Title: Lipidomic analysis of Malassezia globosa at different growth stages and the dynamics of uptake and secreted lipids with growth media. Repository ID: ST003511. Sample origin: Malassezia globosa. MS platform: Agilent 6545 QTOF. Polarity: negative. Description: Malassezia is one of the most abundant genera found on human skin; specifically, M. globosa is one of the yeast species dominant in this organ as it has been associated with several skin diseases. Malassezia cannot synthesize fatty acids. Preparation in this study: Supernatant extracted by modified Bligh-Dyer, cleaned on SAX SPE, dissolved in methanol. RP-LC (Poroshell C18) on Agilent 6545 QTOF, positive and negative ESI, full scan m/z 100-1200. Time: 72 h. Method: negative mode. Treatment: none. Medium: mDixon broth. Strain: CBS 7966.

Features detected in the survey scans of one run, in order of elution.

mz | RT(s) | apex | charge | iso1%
170.833 | 1447 | 1.1e3 | - | -
757.630 | 1447 | 9.5e2 | - | -
533.315 | 1447 | 9.2e2 | - | -
769.622 | 1447 | 2.0e3 | 1 | 56
559.317 | 1447 | 1.1e3 | - | -
558.316 | 1447 | 1.1e3 | - | -
257.938 | 1447 | 1.1e3 | - | -
118.900 | 1447 | 8.9e2 | - | -
415.323 | 1448 | 1.7e3 | - | -
531.319 | 1448 | 1.7e3 | - | -
297.154 | 1448 | 9.1e2 | - | -
543.318 | 1448 | 1.1e3 | - | -
502.322 | 1448 | 1.0e3 | - | -
471.382 | 1448 | 1.8e3 | - | -
444.322 | 1449 | 1.7e3 | - | -
1173.763 | 1449 | 1.0e3 | - | -
428.272 | 1450 | 1.8e3 | - | -
1823.426 | 1450 | 1.2e3 | - | -
247.061 | 1450 | 1.0e3 | - | -
1675.392 | 1450 | 9.6e2 | - | -
136.891 | 1450 | 1.4e3 | - | -
1828.429 | 1450 | 1.3e3 | - | -
430.272 | 1450 | 1.7e3 | - | -
274.060 | 1450 | 1.7e3 | - | -
404.101 | 1450 | 1.5e3 | - | -
445.086 | 1450 | 1.5e3 | 1 | 35
190.019 | 1450 | 1.4e3 | - | -
305.104 | 1450 | 1.2e3 | - | -
405.100 | 1450 | 1.0e3 | - | -
201.056 | 1451 | 1.7e3 | - | -
530.468 | 1451 | 1.5e3 | - | -
276.057 | 1451 | 1.4e3 | - | -
202.002 | 1451 | 1.2e3 | - | -
200.059 | 1451 | 1.2e3 | - | -
915.602 | 1451 | 1.0e3 | - | -
218.031 | 1451 | 9.8e2 | - | -
390.106 | 1451 | 9.5e2 | - | -
714.627 | 1451 | 9.2e2 | - | -
607.460 | 1451 | 2.0e3 | - | -
114.005 | 1451 | 1.7e3 | - | -
